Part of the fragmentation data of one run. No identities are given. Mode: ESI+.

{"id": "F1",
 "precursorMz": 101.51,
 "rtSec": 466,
 "peak_list": [[83.050,1.00],[84.089,0.08],[90.001,0.45],[99.006,0.08]]}

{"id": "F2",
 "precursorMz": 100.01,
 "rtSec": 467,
 "peak_list": [[83.086,0.60],[88.005,1.00],[89.003,0.56],[97.010,0.36],[98.008,0.25]]}

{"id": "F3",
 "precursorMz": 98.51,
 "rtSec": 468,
 "peak_list": [[77.999,0.14],[81.070,0.14],[87.005,1.00]]}

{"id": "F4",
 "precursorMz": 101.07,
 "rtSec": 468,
 "peak_list": [[83.050,1.00],[84.089,0.05],[89.003,0.52],[90.001,0.15],[98.008,0.19],[99.007,0.04],[101.071,0.92]]}

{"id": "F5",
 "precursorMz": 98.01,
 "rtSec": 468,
 "peak_list": [[77.999,0.16],[86.007,0.05],[87.005,1.00],[90.948,0.15],[96.010,0.14]]}

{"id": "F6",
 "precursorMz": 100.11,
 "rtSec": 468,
 "peak_list": [[82.074,0.07],[83.086,0.65],[88.005,0.38],[89.002,1.00],[97.010,0.10],[98.008,0.33],[100.112,0.24]]}

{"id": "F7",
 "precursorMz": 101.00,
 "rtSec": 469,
 "peak_list": [[79.997,0.05],[83.050,1.00],[89.002,0.89],[90.001,0.15],[98.008,0.30]]}

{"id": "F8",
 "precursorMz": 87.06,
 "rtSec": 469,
 "peak_list": [[87.005,0.08],[87.045,1.00],[87.056,0.67],[87.092,0.97]]}

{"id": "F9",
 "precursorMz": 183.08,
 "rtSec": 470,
 "peak_list": [[105.034,1.00],[113.964,0.35],[131.974,0.08],[141.959,0.11],[155.975,0.13],[159.969,0.05],[177.956,0.09],[183.080,0.32]]}

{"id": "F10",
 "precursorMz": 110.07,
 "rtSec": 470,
 "peak_list": [[77.999,0.23],[85.007,0.04],[87.005,1.00],[90.948,0.04],[96.010,0.07],[110.072,0.30]]}

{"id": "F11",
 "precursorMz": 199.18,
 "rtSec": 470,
 "peak_list": [[83.086,0.31],[97.102,0.09],[100.076,0.66],[111.117,0.58],[199.181,1.00]]}

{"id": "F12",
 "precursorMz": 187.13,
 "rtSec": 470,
 "peak_list": [[83.086,0.14],[88.022,1.00],[116.952,0.47],[117.959,0.22],[118.967,0.31],[119.976,0.47],[134.962,0.07],[163.965,0.09],[164.115,0.05],[187.126,0.86]]}

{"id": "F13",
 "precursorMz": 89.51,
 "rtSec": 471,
 "peak_list": [[75.497,0.05],[77.999,0.25],[87.005,1.00]]}

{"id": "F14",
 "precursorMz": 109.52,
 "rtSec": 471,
 "peak_list": [[77.999,0.22],[85.007,0.04],[86.007,0.06],[87.005,1.00],[96.010,0.08]]}

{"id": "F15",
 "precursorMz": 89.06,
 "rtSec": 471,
 "peak_list": [[77.999,0.25],[87.005,1.00]]}

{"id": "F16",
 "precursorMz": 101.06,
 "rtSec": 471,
 "peak_list": [[83.050,1.00],[89.002,0.60],[90.001,0.22],[98.008,0.27],[101.060,0.50]]}

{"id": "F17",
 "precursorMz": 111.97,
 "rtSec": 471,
 "peak_list": [[88.005,0.07],[89.002,1.00],[98.008,0.38]]}

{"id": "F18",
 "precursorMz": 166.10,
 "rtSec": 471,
 "peak_list": [[84.045,0.04],[115.964,0.22],[124.087,1.00],[125.071,0.10],[138.081,0.22],[142.967,0.24],[166.097,0.62]]}

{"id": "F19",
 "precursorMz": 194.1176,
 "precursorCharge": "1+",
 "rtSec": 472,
 "peak_list": [[102.130,0.03],[135.044,0.34],[194.117,1.00]]}

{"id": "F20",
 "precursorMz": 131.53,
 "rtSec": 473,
 "peak_list": [[78.999,0.08],[86.097,0.05],[88.005,1.00],[90.904,0.06],[97.010,0.29],[115.964,0.19],[121.966,0.16]]}

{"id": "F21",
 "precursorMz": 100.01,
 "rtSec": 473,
 "peak_list": [[83.086,0.71],[88.005,1.00],[89.002,0.77],[97.010,0.35],[98.008,0.20]]}

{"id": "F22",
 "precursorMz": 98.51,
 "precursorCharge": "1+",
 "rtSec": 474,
 "peak_list": [[77.999,0.10],[81.070,0.08],[87.005,1.00],[90.948,0.07],[96.010,0.07]]}

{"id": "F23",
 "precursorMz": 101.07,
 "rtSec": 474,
 "peak_list": [[79.997,0.04],[83.050,0.86],[84.089,0.06],[89.002,0.50],[90.001,0.14],[98.008,0.15],[99.007,0.04],[101.071,1.00]]}

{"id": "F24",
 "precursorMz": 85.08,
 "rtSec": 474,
 "peak_list": [[85.029,0.16],[85.040,0.31],[85.065,0.22],[85.077,1.00]]}

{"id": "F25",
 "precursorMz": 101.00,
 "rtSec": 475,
 "peak_list": [[83.050,1.00],[84.089,0.04],[89.002,0.76],[90.001,0.14],[98.008,0.35]]}

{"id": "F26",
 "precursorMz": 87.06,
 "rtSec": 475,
 "peak_list": [[85.008,1.00]]}

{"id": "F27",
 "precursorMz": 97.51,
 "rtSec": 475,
 "peak_list": [[77.002,0.18],[79.055,0.12],[86.007,1.00]]}

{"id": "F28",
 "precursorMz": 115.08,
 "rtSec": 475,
 "peak_list": [[97.065,1.00],[102.924,0.06]]}

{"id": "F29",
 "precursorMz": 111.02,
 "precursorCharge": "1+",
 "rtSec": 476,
 "peak_list": [[88.005,1.00],[97.010,0.44]]}

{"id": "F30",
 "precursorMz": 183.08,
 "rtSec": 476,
 "peak_list": [[105.034,1.00],[113.964,0.35],[131.974,0.06],[132.959,0.04],[141.959,0.09],[155.975,0.11],[159.969,0.06],[177.956,0.08],[183.081,0.27]]}

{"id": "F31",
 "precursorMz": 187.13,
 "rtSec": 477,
 "peak_list": [[83.086,0.11],[88.022,1.00],[116.952,0.44],[117.959,0.10],[118.968,0.32],[119.975,0.45],[134.962,0.09],[163.965,0.23],[187.126,0.70]]}

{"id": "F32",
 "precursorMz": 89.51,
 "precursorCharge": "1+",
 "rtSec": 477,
 "peak_list": [[77.999,0.22],[87.005,1.00]]}

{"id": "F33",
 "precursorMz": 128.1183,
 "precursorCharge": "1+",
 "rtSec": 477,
 "peak_list": [[83.086,0.24],[85.076,0.23],[86.061,0.04],[111.092,1.00],[128.118,0.20]]}

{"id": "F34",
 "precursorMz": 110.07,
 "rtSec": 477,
 "peak_list": [[77.999,0.20],[85.008,0.04],[87.005,1.00],[96.010,0.07],[110.072,0.31]]}

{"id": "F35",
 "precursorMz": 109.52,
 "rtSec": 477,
 "peak_list": [[77.999,0.23],[85.007,0.05],[86.007,0.06],[87.005,1.00],[90.948,0.05],[96.010,0.05]]}

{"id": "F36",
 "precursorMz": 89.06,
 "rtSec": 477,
 "peak_list": [[75.497,0.05],[77.999,0.24],[87.005,1.00]]}

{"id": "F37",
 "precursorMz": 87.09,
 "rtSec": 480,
 "peak_list": [[85.007,0.03],[87.092,1.00]]}

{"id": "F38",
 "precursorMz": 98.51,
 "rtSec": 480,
 "peak_list": [[77.999,0.20],[81.070,0.14],[87.005,1.00],[90.948,0.04],[96.010,0.11]]}

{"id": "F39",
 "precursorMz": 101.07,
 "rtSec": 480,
 "peak_list": [[83.050,0.90],[84.045,0.04],[84.089,0.05],[89.002,0.43],[90.001,0.19],[98.008,0.22],[99.007,0.05],[101.071,1.00]]}

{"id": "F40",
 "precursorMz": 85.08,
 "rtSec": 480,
 "peak_list": [[85.029,0.13],[85.040,0.31],[85.065,0.22],[85.077,1.00]]}

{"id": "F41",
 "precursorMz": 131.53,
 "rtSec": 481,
 "peak_list": [[79.000,0.05],[86.097,0.09],[88.005,1.00],[90.904,0.15],[97.010,0.35],[115.964,0.25],[121.966,0.34]]}

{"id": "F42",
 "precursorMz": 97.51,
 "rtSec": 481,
 "peak_list": [[80.050,0.16],[81.045,0.12],[86.007,1.00],[95.012,0.09]]}

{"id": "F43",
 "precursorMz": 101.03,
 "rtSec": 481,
 "peak_list": [[83.050,1.00],[89.003,0.58],[90.001,0.16],[98.008,0.22],[99.007,0.05]]}

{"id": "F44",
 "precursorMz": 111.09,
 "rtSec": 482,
 "peak_list": [[78.999,0.04],[88.005,1.00],[97.010,0.32],[111.092,0.23]]}

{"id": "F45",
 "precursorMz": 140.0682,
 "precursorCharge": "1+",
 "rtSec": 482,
 "peak_list": [[98.072,0.15],[111.969,0.06],[114.089,0.02],[116.972,0.44],[122.072,0.08],[140.068,1.00]]}

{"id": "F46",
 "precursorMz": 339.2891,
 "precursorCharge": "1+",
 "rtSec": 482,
 "peak_list": [[79.055,0.11],[81.070,0.68],[83.086,0.79],[85.065,0.05],[85.102,0.10],[93.070,0.22],[95.086,1.00],[97.065,0.24],[97.102,0.80],[107.086,0.34],[109.102,0.53],[111.081,0.07],[111.117,0.27],[119.897,0.05],[121.101,0.73],[123.117,0.24],[125.097,0.07],[135.117,0.69],[137.132,0.05],[139.111,0.06],[149.133,0.33],[151.149,0.08],[153.127,0.05],[163.148,0.21],[167.142,0.06],[247.242,0.24],[265.252,0.54],[339.288,0.77]]}

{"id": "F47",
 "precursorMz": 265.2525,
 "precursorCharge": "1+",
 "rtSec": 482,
 "peak_list": [[79.055,0.05],[81.070,0.51],[83.086,0.51],[85.102,0.03],[93.070,0.16],[95.086,0.63],[97.065,0.14],[97.102,0.42],[107.086,0.23],[109.101,0.34],[111.081,0.05],[111.117,0.26],[121.101,0.64],[123.117,0.17],[135.117,0.62],[137.133,0.08],[149.133,0.25],[151.148,0.07],[153.127,0.06],[163.148,0.12],[165.164,0.07],[177.091,0.06],[196.248,0.03],[217.993,0.03],[247.242,0.41],[265.252,1.00]]}

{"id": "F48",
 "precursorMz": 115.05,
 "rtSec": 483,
 "peak_list": [[79.055,0.09],[90.948,0.06],[91.949,0.08],[97.065,1.00]]}

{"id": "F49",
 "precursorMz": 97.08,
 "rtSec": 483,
 "peak_list": [[79.055,0.04],[80.050,0.03],[85.007,0.02],[86.007,0.09],[97.076,1.00]]}

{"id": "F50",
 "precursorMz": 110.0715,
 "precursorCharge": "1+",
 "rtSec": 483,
 "peak_list": [[77.999,0.12],[85.007,0.05],[87.005,1.00],[96.010,0.10],[110.072,0.58]]}

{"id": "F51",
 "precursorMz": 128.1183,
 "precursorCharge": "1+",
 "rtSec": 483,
 "peak_list": [[83.086,0.11],[85.077,0.24],[111.092,1.00],[128.118,0.12]]}

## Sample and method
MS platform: Q Exactive
Method: Q Exactive
Run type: standard
Material: mixture of 137 standard compounds
Dose: 100 nM
Project: 137 Standarts QE No Background
